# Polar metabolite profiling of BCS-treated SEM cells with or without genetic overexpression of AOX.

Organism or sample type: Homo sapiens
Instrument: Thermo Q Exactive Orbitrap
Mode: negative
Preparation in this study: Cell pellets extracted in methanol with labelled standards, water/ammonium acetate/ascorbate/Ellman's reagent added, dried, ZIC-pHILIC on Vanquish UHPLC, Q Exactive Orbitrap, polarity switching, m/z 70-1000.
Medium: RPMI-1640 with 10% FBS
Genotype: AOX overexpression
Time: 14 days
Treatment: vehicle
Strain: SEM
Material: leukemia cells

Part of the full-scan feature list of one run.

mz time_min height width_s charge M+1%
361.039 10.20 1.3e5 17 - -
539.001 10.20 9.3e4 12 - -
216.020 10.20 8.4e4 10 - -
381.542 10.20 7.7e4 11 - -
441.068 10.20 7.3e4 9 - -
193.008 10.20 6.7e4 8 - -
428.951 10.22 1.5e5 18 1 20
258.038 10.22 8.6e4 8 - -
302.533 10.22 6.4e5 9 2 25
112.988 10.22 5.0e5 6 - -
481.039 10.22 2.1e5 9 - -
264.160 10.22 1.7e5 114 1 20
628.059 10.22 1.4e5 12 - -
169.087 10.22 1.3e5 90 - -
127.040 10.22 7.7e4 65 - -
172.142 10.22 7.2e4 35 - -
379.030 10.22 7.1e4 11 - -
208.986 10.22 7.0e4 23 - -
155.108 10.22 6.8e4 61 - -
217.035 10.22 6.7e4 10 - -
504.009 10.24 1.6e5 11 - -
395.027 10.25 1.5e5 19 - -
820.086 10.25 1.2e5 11 - -
361.018 10.25 1.0e5 9 - -
313.004 10.25 9.0e4 18 - -
454.571 10.27 6.4e4 8 - -
277.144 10.27 1.4e5 181 - -
129.025 10.27 9.3e4 8 - -
253.050 10.27 7.5e4 8 - -
368.008 10.29 1.1e5 12 1 23
424.042 10.30 3.7e5 18 - -
613.142 10.30 2.4e5 9 1 35
154.981 10.30 8.6e4 12 - -
149.045 10.30 8.0e4 43 - -
424.054 10.30 6.4e4 21 - -
390.981 10.30 6.2e4 38 - -
440.998 10.30 6.2e4 11 1 20
341.073 10.32 4.3e5 30 1 18
406.031 10.32 3.6e5 12 - -
407.027 10.34 1.1e6 12 1 14
365.009 10.35 7.3e4 13 - -
377.034 10.35 7.1e4 9 1 37
105.019 10.37 1.1e6 109 - -
755.080 10.37 2.2e5 11 1 34
399.042 10.37 9.9e4 9 1 9
379.965 10.37 7.4e4 20 - -
422.026 10.39 1.6e5 10 - -
421.024 10.39 1.5e5 10 - -
423.022 10.40 6.5e5 9 1 15
228.996 10.40 3.2e5 13 - -
415.036 10.40 2.0e5 6 1 20
437.019 10.40 1.6e5 9 1 15
579.963 10.40 1.4e5 21 - -
459.001 10.40 8.6e4 8 - -
197.973 10.40 6.4e4 20 - -
76.012 10.40 6.0e4 12 - -
197.977 10.42 1.9e5 23 - -
200.174 10.42 7.3e4 52 - -
381.006 10.42 6.6e4 8 - -
159.103 10.42 6.2e4 20 - -
148.994 10.45 6.8e4 23 - -
220.147 10.45 6.2e4 20 - -
335.976 10.45 6.1e4 20 - -
578.960 10.47 5.6e5 23 - -
143.108 10.47 9.4e5 12 - -
201.004 10.47 2.7e5 23 - -
580.957 10.47 8.0e4 21 - -
183.103 10.47 7.3e4 74 - -
364.991 10.49 2.7e5 5 1 17
366.068 10.50 1.6e5 30 - -
96.977 10.50 1.4e5 136 - -
197.912 10.50 9.4e4 20 - -
161.036 10.50 8.8e4 58 - -
347.041 10.50 6.9e4 14 - -
166.040 10.50 6.0e4 46 - -
185.082 10.53 1.4e5 169 - -
172.958 10.53 1.3e5 44 - -
197.977 10.55 2.3e5 17 - -
381.981 10.58 8.0e5 14 1 14
103.004 10.58 2.8e5 12 - -
294.083 10.58 2.2e5 29 1 12
86.025 10.58 1.7e5 12 - -
127.004 10.60 5.9e5 15 - -
112.988 10.60 4.8e5 9 - -
166.054 10.60 2.2e5 162 - -
219.968 10.60 9.9e4 31 - -
284.041 10.60 8.5e4 21 - -
112.999 10.60 7.3e4 124 - -
99.009 10.63 9.3e5 26 1 5
172.025 10.63 3.8e5 11 - -
323.062 10.63 1.5e5 15 - -
175.032 10.63 1.4e5 15 - -
261.109 10.63 1.2e5 8 - -
141.019 10.63 1.0e5 15 - -
351.057 10.63 9.9e4 10 - -
141.092 10.63 8.9e4 27 - -
183.012 10.63 6.6e4 18 - -
365.036 10.65 1.1e6 17 - -
379.068 10.65 1.9e5 18 - -
361.023 10.65 1.3e5 10 - -
